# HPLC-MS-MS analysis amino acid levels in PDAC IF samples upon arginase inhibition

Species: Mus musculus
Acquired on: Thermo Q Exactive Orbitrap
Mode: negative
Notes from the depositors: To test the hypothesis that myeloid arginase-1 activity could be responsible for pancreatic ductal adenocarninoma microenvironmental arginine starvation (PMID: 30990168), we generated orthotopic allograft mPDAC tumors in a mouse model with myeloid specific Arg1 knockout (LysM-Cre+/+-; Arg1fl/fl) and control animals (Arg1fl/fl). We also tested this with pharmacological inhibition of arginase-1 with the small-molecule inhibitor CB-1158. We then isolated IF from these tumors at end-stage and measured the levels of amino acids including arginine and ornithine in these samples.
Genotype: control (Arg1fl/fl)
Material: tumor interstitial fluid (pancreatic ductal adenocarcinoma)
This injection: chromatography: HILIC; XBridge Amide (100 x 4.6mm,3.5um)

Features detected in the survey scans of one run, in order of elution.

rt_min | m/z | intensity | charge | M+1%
8.63 | 125.0657 | 1.1e5 | - | -
8.63 | 216.0279 | 9.3e4 | - | -
8.63 | 88.6348 | 7.0e4 | - | -
8.63 | 287.0764 | 5.4e4 | - | -
8.63 | 152.0023 | 4.2e4 | - | -
8.63 | 120.0166 | 3.6e4 | - | -
8.65 | 306.0764 | 2.8e5 | 1 | 17
8.65 | 345.1434 | 1.9e5 | - | -
8.65 | 200.0539 | 1.7e5 | - | -
8.65 | 75.0130 | 1.2e5 | - | -
8.65 | 205.0644 | 9.0e4 | - | -
8.65 | 88.2139 | 5.4e4 | - | -
8.65 | 87.8690 | 5.1e4 | - | -
8.65 | 189.0881 | 4.6e4 | - | -
8.65 | 221.0384 | 4.5e4 | - | -
8.65 | 321.0498 | 4.0e4 | - | -
8.65 | 349.1505 | 3.1e4 | - | -
8.68 | 375.1542 | 6.1e5 | 1 | 10
8.68 | 132.9737 | 4.1e5 | - | -
8.68 | 89.0025 | 2.3e5 | - | -
8.68 | 414.0939 | 2.0e5 | - | -
8.68 | 123.0568 | 1.5e5 | - | -
8.68 | 89.0346 | 1.3e5 | - | -
8.68 | 69.0095 | 9.0e4 | - | -
8.68 | 125.9004 | 8.0e4 | - | -
8.68 | 191.0562 | 7.3e4 | - | -
8.68 | 351.9983 | 5.9e4 | - | -
8.68 | 118.0159 | 5.5e4 | - | -
8.68 | 280.2363 | 5.4e4 | - | -
8.68 | 66.0178 | 5.2e4 | - | -
8.68 | 319.0912 | 3.3e4 | - | -
8.68 | 269.2484 | 2.6e4 | - | -
8.70 | 324.0939 | 6.8e5 | 1 | 11
8.70 | 380.1646 | 3.7e5 | - | -
8.70 | 346.1276 | 3.1e5 | - | -
8.70 | 134.0489 | 2.5e5 | - | -
8.70 | 398.1202 | 1.7e5 | - | -
8.70 | 118.0545 | 1.5e5 | - | -
8.70 | 144.0456 | 5.3e4 | - | -
8.70 | 118.0866 | 4.7e4 | - | -
8.70 | 79.0314 | 4.4e4 | - | -
8.70 | 91.0506 | 3.3e4 | - | -
8.70 | 136.0404 | 3.0e4 | - | -
8.73 | 228.0490 | 3.4e5 | - | -
8.73 | 146.0924 | 1.9e5 | - | -
8.73 | 116.0465 | 1.8e5 | - | -
8.73 | 133.0254 | 1.8e5 | - | -
8.73 | 133.0043 | 1.8e5 | - | -
8.73 | 164.0387 | 1.6e5 | - | -
8.73 | 184.0017 | 1.5e5 | - | -
8.73 | 441.1050 | 1.2e5 | - | -
8.73 | 122.0248 | 1.2e5 | - | -
8.73 | 146.0344 | 1.1e5 | - | -
8.73 | 128.0396 | 9.4e4 | - | -
8.73 | 146.4141 | 7.3e4 | - | -
8.73 | 114.9995 | 7.3e4 | - | -
8.73 | 62.0213 | 6.9e4 | - | -
8.73 | 239.0341 | 5.3e4 | - | -
8.73 | 173.0697 | 4.5e4 | - | -
8.73 | 61.0202 | 4.3e4 | - | -
8.73 | 128.9800 | 4.1e4 | - | -
8.73 | 267.0719 | 3.4e4 | - | -
8.73 | 152.0089 | 3.0e4 | - | -
8.73 | 145.0872 | 2.9e4 | - | -
8.75 | 170.0526 | 4.4e5 | - | -
8.75 | 133.0570 | 3.7e5 | - | -
8.75 | 409.1629 | 3.4e5 | - | -
8.75 | 133.0224 | 2.4e5 | - | -
8.75 | 274.0252 | 8.0e4 | - | -
8.75 | 425.1308 | 7.0e4 | - | -
8.75 | 195.0874 | 6.3e4 | - | -
8.75 | 121.0315 | 5.5e4 | - | -
8.75 | 266.0047 | 4.0e4 | - | -
8.75 | 287.0861 | 2.9e4 | - | -
8.78 | 151.0563 | 5.2e5 | - | -
8.78 | 147.0431 | 4.2e5 | - | -
8.78 | 134.0492 | 4.0e5 | - | -
8.78 | 168.0278 | 3.7e5 | - | -
8.78 | 279.2329 | 2.4e5 | - | -
8.78 | 331.0552 | 2.3e5 | - | -
8.78 | 331.1278 | 2.0e5 | - | -
8.78 | 244.0228 | 1.6e5 | - | -
8.78 | 293.0990 | 1.2e5 | - | -
8.78 | 145.6782 | 1.2e5 | - | -
8.78 | 260.0583 | 7.5e4 | - | -
8.78 | 321.0947 | 5.8e4 | - | -
8.78 | 390.1175 | 5.8e4 | - | -
8.78 | 171.0776 | 5.5e4 | - | -
8.78 | 76.0253 | 4.9e4 | - | -
8.78 | 219.9785 | 4.4e4 | - | -
8.78 | 74.0322 | 4.0e4 | - | -
8.80 | 315.0810 | 2.7e5 | 1 | 15
8.80 | 275.0214 | 2.6e5 | - | -
8.80 | 107.0665 | 1.9e5 | - | -
8.80 | 143.0718 | 1.3e5 | - | -
8.80 | 217.0830 | 1.2e5 | - | -
8.80 | 337.0585 | 1.2e5 | - | -
8.80 | 308.9919 | 1.1e5 | - | -
8.80 | 156.9124 | 9.9e4 | - | -
8.80 | 187.0249 | 8.2e4 | - | -
8.80 | 163.0248 | 8.1e4 | - | -
8.80 | 74.0419 | 7.3e4 | - | -
8.80 | 133.7341 | 7.2e4 | - | -
8.80 | 204.0045 | 5.7e4 | - | -
8.80 | 336.0625 | 3.8e4 | - | -
8.80 | 73.9577 | 3.6e4 | - | -
8.82 | 402.1651 | 4.6e5 | 1 | 15
8.82 | 72.9932 | 4.3e5 | - | -
8.82 | 389.1332 | 2.5e5 | - | -
8.82 | 145.9975 | 2.5e5 | - | -
8.82 | 146.0383 | 2.2e5 | - | -
8.82 | 110.9852 | 9.8e4 | - | -
8.82 | 146.8709 | 9.1e4 | - | -
8.82 | 89.4171 | 6.7e4 | - | -
8.82 | 127.9969 | 6.1e4 | - | -
8.82 | 137.0277 | 5.9e4 | - | -
8.82 | 159.0106 | 5.6e4 | - | -
8.82 | 222.0982 | 3.9e4 | - | -
8.85 | 132.9724 | 4.8e5 | - | -
8.85 | 209.0303 | 2.6e5 | - | -
8.85 | 89.0018 | 2.2e5 | - | -
8.85 | 145.0145 | 2.1e5 | - | -
8.85 | 156.0278 | 2.0e5 | - | -
8.85 | 132.6945 | 1.9e5 | - | -
8.85 | 132.0245 | 1.8e5 | - | -
8.85 | 132.3021 | 1.8e5 | - | -
8.85 | 133.7317 | 1.8e5 | - | -
8.85 | 133.3363 | 1.6e5 | - | -
8.85 | 471.1516 | 1.3e5 | - | -
8.85 | 330.0710 | 1.2e5 | - | -
8.85 | 128.0310 | 1.1e5 | - | -
8.85 | 314.0970 | 9.9e4 | - | -
8.85 | 361.1020 | 9.0e4 | - | -
8.85 | 75.0219 | 8.5e4 | - | -
8.85 | 394.1439 | 7.2e4 | - | -
8.85 | 145.2266 | 6.9e4 | - | -
8.85 | 137.0454 | 6.7e4 | - | -
8.85 | 88.6348 | 6.3e4 | - | -
8.85 | 399.0575 | 4.9e4 | - | -
8.85 | 145.8792 | 4.6e4 | - | -
8.85 | 325.0416 | 4.1e4 | - | -
8.85 | 317.0997 | 4.1e4 | - | -
8.85 | 158.9390 | 3.7e4 | - | -
8.87 | 175.0361 | 5.5e5 | - | -
8.87 | 236.9878 | 2.8e5 | - | -
8.87 | 146.0587 | 2.8e5 | - | -
8.87 | 135.0313 | 1.1e5 | - | -
8.87 | 133.3341 | 1.1e5 | - | -
8.87 | 317.0394 | 9.8e4 | - | -
8.87 | 360.1179 | 9.8e4 | - | -
8.87 | 82.0302 | 8.9e4 | - | -
8.87 | 301.0655 | 8.4e4 | - | -
8.87 | 235.9916 | 7.4e4 | - | -
8.87 | 279.0348 | 6.7e4 | - | -
8.87 | 129.0324 | 6.0e4 | - | -
8.87 | 84.0458 | 5.9e4 | - | -
8.87 | 97.0407 | 5.4e4 | - | -
8.87 | 144.2515 | 5.1e4 | - | -
8.87 | 78.9587 | 5.0e4 | - | -
8.87 | 142.0384 | 4.0e4 | - | -
8.87 | 145.4268 | 3.9e4 | - | -
8.87 | 215.0459 | 3.7e4 | - | -
8.87 | 118.9987 | 3.6e4 | - | -
8.90 | 136.0372 | 3.1e5 | - | -
8.90 | 227.0648 | 3.1e5 | - | -
8.90 | 134.8947 | 1.8e5 | - | -
8.90 | 291.1309 | 1.8e5 | - | -
8.90 | 429.1048 | 1.6e5 | - | -
8.90 | 329.0870 | 1.1e5 | - | -
8.90 | 181.0386 | 9.1e4 | - | -
8.90 | 136.0432 | 8.7e4 | - | -
8.90 | 313.1132 | 8.4e4 | - | -
8.90 | 316.0553 | 8.2e4 | - | -
8.90 | 287.0497 | 7.5e4 | - | -
8.90 | 347.0864 | 5.9e4 | - | -
8.90 | 203.0205 | 5.1e4 | - | -
8.90 | 302.5336 | 4.3e4 | - | -
8.92 | 115.0401 | 2.1e5 | - | -
8.92 | 98.9667 | 9.9e4 | - | -
8.92 | 296.0515 | 9.5e4 | - | -
8.92 | 139.0448 | 9.1e4 | - | -
8.92 | 140.0119 | 8.7e4 | - | -
8.92 | 385.0424 | 7.3e4 | - | -
8.92 | 398.0741 | 6.7e4 | - | -
8.92 | 247.0931 | 5.6e4 | - | -
8.94 | 125.0356 | 3.4e5 | - | -
8.94 | 243.0387 | 2.8e5 | - | -
8.94 | 258.0383 | 2.5e5 | - | -
8.94 | 312.1429 | 1.2e5 | - | -
8.94 | 123.0201 | 6.7e4 | - | -
8.94 | 94.0297 | 4.7e4 | - | -
8.94 | 61.0203 | 4.6e4 | - | -
8.94 | 94.9906 | 4.5e4 | - | -
8.94 | 245.0369 | 2.4e4 | - | -
8.97 | 394.1616 | 3.2e5 | - | -
8.97 | 89.0438 | 1.3e5 | - | -
8.97 | 363.1305 | 9.0e4 | - | -
8.97 | 135.9710 | 7.0e4 | - | -
8.97 | 350.0986 | 6.5e4 | - | -
8.97 | 189.0405 | 6.0e4 | - | -
